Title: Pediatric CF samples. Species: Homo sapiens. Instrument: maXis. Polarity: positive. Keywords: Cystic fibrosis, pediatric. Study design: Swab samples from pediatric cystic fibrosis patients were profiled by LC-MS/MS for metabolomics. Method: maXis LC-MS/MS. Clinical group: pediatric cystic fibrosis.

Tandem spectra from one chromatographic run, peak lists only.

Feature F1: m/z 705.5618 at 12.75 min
(151.1117, 3) (185.0749, 4) (226.9489, 3) (283.2603, 3) (308.2569, 5) (311.2928, 12) (337.1017, 3) (365.1340, 100) (366.1345, 21) (391.2392, 4) (495.2592, 5) (551.3219, 12) (607.3981, 8) (663.4459, 11) (664.4588, 4) (686.8009, 3) (703.5483, 6) (705.5585, 20)

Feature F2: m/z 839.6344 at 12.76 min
(101.0944, 16) (117.0924, 30) (175.1361, 18) (177.1105, 18) (215.1564, 23) (233.1729, 28) (234.1772, 19) (248.1619, 17) (291.2147, 24) (317.8948, 16) (662.6097, 16) (706.6401, 17) (795.5289, 18) (796.5490, 17) (836.6934, 45) (837.5699, 17) (837.6510, 74) (839.6398, 100)

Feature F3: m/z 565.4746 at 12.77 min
(90.9771, 100) (109.0974, 49) (121.1057, 48) (147.1057, 39) (158.9609, 97) (221.1511, 32) (226.9537, 77) (227.9558, 61) (228.9548, 40) (249.1404, 40) (256.2417, 47) (262.2611, 42) (283.2769, 38) (295.2087, 32) (296.1986, 45) (311.3297, 32) (495.4934, 53) (563.4567, 66)

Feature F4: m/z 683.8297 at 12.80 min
(117.0907, 71) (157.1216, 41) (175.1335, 68) (233.1755, 68) (337.1027, 35) (338.1061, 51) (365.1345, 36) (366.1380, 100) (438.2867, 37) (447.2893, 51) (505.3293, 71) (607.3832, 44) (608.4012, 49) (621.4139, 47) (663.4509, 66) (664.4547, 88) (679.4538, 45) (681.5530, 55)

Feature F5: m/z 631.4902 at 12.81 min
(111.0799, 11) (190.0212, 8) (226.9532, 10) (241.2119, 11) (281.2465, 12) (283.2639, 55) (304.1918, 9) (309.2740, 13) (317.1758, 8) (319.1877, 100) (320.1867, 9) (333.1935, 9) (347.2218, 23) (348.2184, 14) (561.4941, 9) (629.4297, 10) (629.4709, 11) (629.5057, 11)

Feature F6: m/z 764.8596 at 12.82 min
(99.0796, 38) (157.1202, 76) (175.1310, 92) (186.1262, 83) (331.2144, 35) (389.2577, 49) (409.2548, 48) (418.2886, 36) (445.2836, 69) (447.2918, 100) (505.3228, 70) (621.4171, 93) (737.5211, 37) (738.5022, 54) (761.6119, 56) (762.5724, 69) (763.2052, 38) (764.8522, 98)

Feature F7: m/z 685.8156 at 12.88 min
(117.0918, 56) (175.1312, 75) (186.1198, 32) (215.1444, 46) (233.1708, 100) (273.1857, 42) (291.2175, 28) (302.2108, 33) (380.2434, 26) (389.2458, 58) (409.2660, 29) (438.2843, 25) (447.2856, 57) (505.3285, 72) (554.3814, 27) (563.3766, 75) (622.4151, 25) (679.4507, 30)

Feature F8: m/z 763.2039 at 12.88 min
(117.0928, 61) (157.1225, 59) (175.1316, 100) (233.1721, 71) (244.1653, 62) (273.1907, 40) (291.2182, 37) (407.2951, 33) (447.2929, 99) (456.3146, 35) (496.8275, 34) (505.3359, 43) (554.3714, 39) (563.3708, 41) (621.4124, 55) (679.4648, 46) (737.4997, 39) (761.6016, 51)

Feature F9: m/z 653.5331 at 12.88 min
(151.1127, 2) (213.1116, 3) (256.2327, 2) (283.2636, 2) (295.1862, 4) (317.1706, 6) (337.1020, 100) (338.1074, 26) (339.1093, 4) (651.5035, 3) (651.5565, 3) (653.5293, 42)

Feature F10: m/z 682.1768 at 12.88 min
(117.0903, 12) (175.1309, 11) (233.1740, 13) (291.2157, 7) (337.1030, 62) (338.1046, 18) (365.1326, 100) (366.1379, 31) (367.1414, 6) (447.2921, 11) (505.3325, 9) (563.3797, 9) (607.3852, 7) (608.3926, 7) (621.4113, 6) (663.4507, 15) (664.4496, 5) (679.4646, 5)

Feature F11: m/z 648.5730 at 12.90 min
(201.1587, 2) (241.2154, 2) (255.2310, 45) (256.2330, 9) (283.2639, 4) (297.2844, 3) (337.1020, 100) (338.1073, 13)

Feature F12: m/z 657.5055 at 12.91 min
(107.0820, 9) (151.1124, 10) (302.2579, 12) (307.2630, 86) (309.2768, 32) (310.2748, 16) (317.1694, 100) (318.1728, 28) (344.2214, 17) (345.1960, 21) (371.2505, 18) (499.4249, 11) (525.8413, 11) (637.4585, 9) (654.5353, 92) (655.5269, 44) (655.5908, 11) (657.5112, 56)

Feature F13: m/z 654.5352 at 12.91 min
(151.1042, 2) (165.1235, 3) (175.1134, 2) (183.0965, 3) (195.0997, 7) (307.2603, 7) (308.2682, 2) (317.1718, 7) (337.1033, 100) (338.1063, 56) (339.1065, 8) (345.2050, 4) (367.2204, 4) (369.2340, 5) (395.2531, 3) (651.5460, 12) (652.5659, 6) (654.5344, 30)

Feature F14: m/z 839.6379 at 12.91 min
(115.0776, 26) (117.0897, 30) (175.1339, 24) (226.9467, 22) (305.8779, 19) (311.2914, 61) (349.2596, 20) (389.2451, 20) (409.2680, 20) (467.3067, 20) (505.3293, 32) (525.3547, 25) (554.8714, 29) (621.4078, 27) (796.5647, 26) (836.7064, 25) (837.6420, 49) (839.6404, 100)

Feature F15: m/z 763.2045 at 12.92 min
(115.0760, 49) (157.1242, 82) (175.1323, 85) (233.1707, 100) (234.1779, 44) (273.1911, 51) (291.2152, 94) (389.2523, 82) (409.2625, 61) (447.2881, 67) (505.3325, 87) (621.4163, 68) (679.4642, 63) (737.5011, 71) (738.5099, 45) (759.5656, 43) (760.5893, 43) (761.5685, 80)

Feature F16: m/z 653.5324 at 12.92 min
(255.2289, 3) (307.2584, 2) (317.1721, 2) (337.1031, 100) (338.1070, 21) (369.2441, 2) (397.2684, 2) (651.5540, 7) (653.5303, 26)

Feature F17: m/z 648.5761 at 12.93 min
(135.1166, 3) (255.2309, 35) (256.2352, 8) (283.2618, 5) (297.2728, 3) (337.1031, 100) (338.1042, 16) (367.2141, 2)

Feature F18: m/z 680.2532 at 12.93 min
(117.0907, 5) (157.1217, 4) (175.1336, 10) (233.1727, 4) (337.1041, 55) (338.1044, 12) (365.1347, 100) (366.1360, 25) (367.1369, 5) (397.2691, 3) (447.2909, 4) (448.2997, 4) (495.2633, 3) (505.3295, 6) (551.3248, 5) (563.3738, 6) (607.3865, 7) (621.4139, 6)

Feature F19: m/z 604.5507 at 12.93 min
(109.0991, 6) (144.0773, 4) (151.0959, 3) (157.0963, 4) (185.1291, 3) (233.0716, 5) (255.2292, 100) (256.2329, 22) (261.1087, 5) (261.1444, 5) (283.2616, 18) (284.2633, 5) (291.1877, 4) (295.2001, 6) (309.2813, 5) (353.2709, 3) (380.7478, 4) (533.4578, 4)

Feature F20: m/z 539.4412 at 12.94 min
(96.9208, 4) (135.0027, 5) (158.9651, 6) (177.1203, 9) (189.0180, 4) (225.1954, 10) (226.9480, 8) (227.1404, 100) (228.1431, 14) (229.1461, 5) (266.9829, 5) (282.2885, 6) (283.2593, 5) (283.3061, 7) (311.2946, 7) (447.2087, 6) (530.6967, 4) (539.4401, 35)

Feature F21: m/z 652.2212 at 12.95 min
(255.2289, 6) (256.2363, 3) (337.1033, 100) (338.1053, 20)

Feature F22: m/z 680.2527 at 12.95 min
(115.0760, 5) (117.0918, 5) (175.1307, 4) (233.1740, 4) (331.2080, 2) (337.1020, 39) (338.1076, 9) (365.1339, 100) (366.1384, 22) (367.1441, 3) (396.2591, 3) (447.2990, 4) (505.3317, 7) (506.3388, 5) (551.3309, 6) (563.3741, 2) (607.3875, 4) (621.4217, 5)

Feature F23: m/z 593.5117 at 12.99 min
(105.0714, 7) (133.0990, 9) (145.1019, 19) (147.0188, 6) (151.1114, 10) (157.0984, 10) (158.9622, 7) (161.0179, 9) (185.1361, 10) (189.0128, 7) (226.9463, 9) (262.2523, 13) (263.2632, 7) (283.1624, 6) (283.2391, 7) (591.4341, 7) (591.4921, 19) (593.5123, 100)

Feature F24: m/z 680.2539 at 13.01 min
(115.0764, 4) (117.0907, 4) (175.1329, 6) (231.1515, 2) (233.1721, 5) (331.2122, 3) (337.1020, 46) (338.1078, 7) (365.1343, 100) (366.1372, 20) (367.1439, 4) (389.2545, 3) (395.2536, 3) (447.2895, 6) (505.3404, 6) (551.3297, 2) (563.3778, 4) (621.4193, 4)

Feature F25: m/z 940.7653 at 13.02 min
(97.0641, 8) (121.1019, 8) (147.1121, 7) (161.1231, 7) (183.2123, 7) (217.1912, 10) (226.9607, 11) (265.1580, 8) (283.2632, 100) (284.2649, 24) (376.2182, 8) (491.3923, 8) (540.4412, 10) (720.0057, 7) (937.7329, 9) (938.6366, 7) (938.7103, 15) (940.7658, 39)

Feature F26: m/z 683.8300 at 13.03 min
(117.0913, 97) (157.1228, 46) (175.1327, 84) (186.1252, 30) (215.1447, 33) (233.1736, 72) (291.2209, 40) (313.1966, 28) (365.1348, 45) (366.1404, 62) (389.2485, 58) (447.2901, 100) (505.3348, 53) (563.3745, 58) (621.4160, 65) (679.4617, 59) (680.4614, 28) (681.5452, 29)

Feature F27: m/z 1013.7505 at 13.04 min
(115.0737, 54) (117.0921, 58) (159.1367, 33) (175.1291, 65) (233.1738, 71) (234.1758, 29) (291.2137, 45) (300.2294, 30) (302.6958, 30) (349.2556, 29) (358.2733, 36) (407.2979, 30) (473.8610, 38) (621.4044, 38) (679.4524, 31) (1010.8057, 64) (1011.7054, 70) (1013.7584, 100)

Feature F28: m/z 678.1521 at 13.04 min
(87.0411, 2) (117.0914, 4) (175.1295, 4) (226.9471, 2) (233.1729, 4) (291.2167, 3) (337.1046, 52) (338.1076, 10) (339.1122, 2) (347.2523, 2) (365.1344, 100) (366.1372, 21) (465.3428, 2) (467.3040, 2) (563.3784, 3) (662.6226, 2) (663.4576, 3) (675.5347, 5)

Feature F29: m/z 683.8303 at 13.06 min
(115.0742, 28) (117.0918, 81) (157.1219, 43) (175.1316, 95) (186.1222, 53) (233.1728, 96) (273.1873, 53) (291.2182, 38) (365.1344, 50) (366.1416, 44) (389.2483, 41) (438.2864, 37) (447.2928, 100) (505.3311, 61) (563.3792, 55) (621.4145, 58) (679.4563, 45) (680.4602, 39)

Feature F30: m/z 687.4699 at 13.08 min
(117.0901, 46) (175.1319, 49) (186.1227, 44) (233.1757, 38) (273.1854, 38) (380.2442, 34) (389.2488, 47) (409.2648, 33) (438.2875, 32) (447.2882, 63) (467.3065, 29) (505.3298, 45) (554.3726, 28) (563.3788, 62) (621.4167, 48) (679.4578, 68) (680.4576, 35) (687.4710, 100)

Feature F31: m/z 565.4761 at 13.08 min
(93.0665, 3) (111.0817, 5) (135.1203, 5) (158.9572, 5) (226.9495, 30) (250.2531, 5) (251.1225, 5) (251.2535, 5) (254.0227, 4) (262.2516, 23) (267.2715, 6) (281.2645, 6) (282.2941, 4) (283.2661, 8) (310.2156, 5) (310.3132, 3) (310.3488, 5) (565.4824, 100)

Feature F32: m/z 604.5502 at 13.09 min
(119.0864, 6) (121.1026, 5) (133.1031, 8) (135.0012, 8) (135.1180, 9) (179.1765, 5) (209.0796, 5) (255.2317, 100) (256.2363, 22) (261.1047, 5) (283.2701, 15) (291.1913, 9) (297.2751, 7) (300.8904, 5) (365.1325, 14) (366.1404, 12) (395.3700, 11) (410.2481, 5)

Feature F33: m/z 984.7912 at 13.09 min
(201.1549, 10) (203.0882, 9) (283.2645, 100) (284.2679, 25) (285.2633, 14) (315.1911, 11) (327.2859, 10) (429.2498, 9) (465.3665, 11) (498.3831, 10) (609.4534, 9) (968.8031, 10) (972.8395, 9) (981.7193, 28) (981.7551, 20) (982.6750, 14) (982.7408, 27) (984.7951, 61)

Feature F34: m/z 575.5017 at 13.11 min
(111.0833, 7) (117.0924, 8) (175.1354, 8) (234.1225, 9) (237.1109, 7) (261.1087, 37) (262.1096, 12) (263.1555, 10) (326.8193, 8) (337.1029, 42) (338.1043, 11) (365.1336, 24) (366.1461, 16) (367.1256, 7) (384.9585, 7) (563.3806, 8) (573.9076, 8) (575.4946, 100)

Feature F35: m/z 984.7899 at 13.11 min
(89.0558, 8) (121.1025, 8) (143.0940, 8) (143.1106, 14) (175.1273, 8) (208.8905, 7) (216.9183, 8) (226.9498, 15) (271.2655, 8) (283.2635, 100) (284.2658, 10) (459.2801, 8) (749.5903, 13) (980.7130, 12) (981.7134, 18) (982.6765, 8) (982.8177, 10) (984.7870, 66)

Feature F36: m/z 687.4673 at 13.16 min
(117.0894, 26) (175.1307, 35) (215.1427, 21) (273.1838, 20) (371.2383, 20) (389.2490, 31) (409.2642, 27) (447.2909, 47) (467.3070, 35) (467.8098, 24) (505.3309, 25) (525.3437, 20) (563.3719, 27) (564.3817, 21) (621.4199, 27) (679.4548, 38) (680.4618, 21) (687.4714, 100)

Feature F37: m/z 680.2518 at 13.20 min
(117.0919, 3) (157.1234, 3) (243.0948, 3) (337.1021, 55) (338.1092, 8) (339.1090, 3) (365.1350, 100) (366.1366, 22) (536.5004, 2) (538.5172, 6)

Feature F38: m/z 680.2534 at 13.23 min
(117.0880, 3) (157.1198, 2) (337.1030, 54) (338.1060, 11) (339.1064, 4) (365.0903, 2) (365.1342, 100) (366.1380, 22) (367.1434, 3) (505.3295, 2) (538.5250, 2) (539.5095, 2) (663.6071, 2)

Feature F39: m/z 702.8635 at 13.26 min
(184.0729, 100) (185.0795, 8) (226.9498, 35) (279.2727, 11) (294.9397, 16) (337.2698, 21) (338.2729, 7) (339.2876, 18) (340.2914, 10) (362.9244, 51) (364.2578, 15) (365.1349, 46) (430.9135, 45) (438.3028, 6) (498.8990, 7) (561.5226, 6) (566.8951, 6) (700.5566, 5)

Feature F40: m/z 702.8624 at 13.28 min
(90.9758, 7) (158.9643, 15) (163.0743, 5) (163.1522, 5) (179.0522, 5) (184.0727, 100) (185.0762, 6) (226.9500, 39) (266.2876, 6) (279.2641, 6) (337.2625, 5) (339.2925, 21) (362.9260, 12) (364.2565, 7) (365.1358, 40) (397.3963, 5) (430.9134, 6) (572.8604, 5)

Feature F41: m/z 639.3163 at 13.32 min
(133.0934, 9) (158.9647, 8) (166.9103, 8) (208.9054, 6) (295.1461, 6) (300.9137, 6) (308.8617, 6) (325.1957, 97) (326.1995, 22) (327.2065, 5) (337.1013, 100) (338.1095, 14) (361.9275, 5) (365.1524, 12) (366.1298, 9) (432.7987, 5) (558.7714, 5) (600.6604, 6)

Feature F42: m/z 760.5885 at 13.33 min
(117.0899, 9) (184.0718, 100) (185.0791, 10) (193.1191, 10) (220.9404, 6) (224.1667, 11) (232.9014, 8) (258.8774, 6) (288.9236, 9) (307.2796, 7) (339.1143, 7) (339.9509, 6) (380.2486, 7) (390.2664, 8) (445.2403, 11) (578.5238, 7) (664.6158, 7) (697.0411, 6)

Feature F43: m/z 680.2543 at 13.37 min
(337.1038, 48) (338.1071, 6) (339.1069, 2) (365.1328, 100) (366.1403, 25) (367.1429, 2)

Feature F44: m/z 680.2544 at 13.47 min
(127.0776, 2) (230.8830, 2) (266.9196, 3) (337.1055, 52) (338.1059, 7) (365.1339, 100) (366.1388, 34) (367.1392, 3) (400.0849, 2) (414.3101, 2) (520.8169, 2)

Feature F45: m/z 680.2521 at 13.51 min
(179.1525, 3) (274.8252, 3) (337.1039, 38) (337.2491, 3) (338.1050, 7) (339.1039, 3) (365.1334, 100) (366.1346, 21) (367.1342, 2) (464.0093, 2) (481.7794, 2) (534.0200, 2)

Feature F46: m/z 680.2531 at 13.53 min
(250.9333, 3) (303.8047, 2) (337.1020, 58) (338.1064, 10) (357.0468, 3) (365.1352, 100) (366.1374, 29) (367.1419, 4) (423.2294, 3) (527.7720, 3) (558.6162, 3) (558.7676, 3) (571.8256, 3) (601.3864, 4) (607.6528, 2) (614.3481, 5) (622.7521, 3) (659.7520, 3)

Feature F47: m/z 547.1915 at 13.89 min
(115.9620, 5) (133.9722, 7) (233.0783, 27) (337.1029, 100) (338.1047, 35) (339.1047, 13) (345.0660, 6) (399.0800, 10) (414.8583, 4) (421.1598, 7) (446.7229, 5) (453.0633, 5) (458.0579, 7) (472.7274, 5) (475.7657, 4) (480.7527, 5) (504.0714, 5) (545.3865, 5)
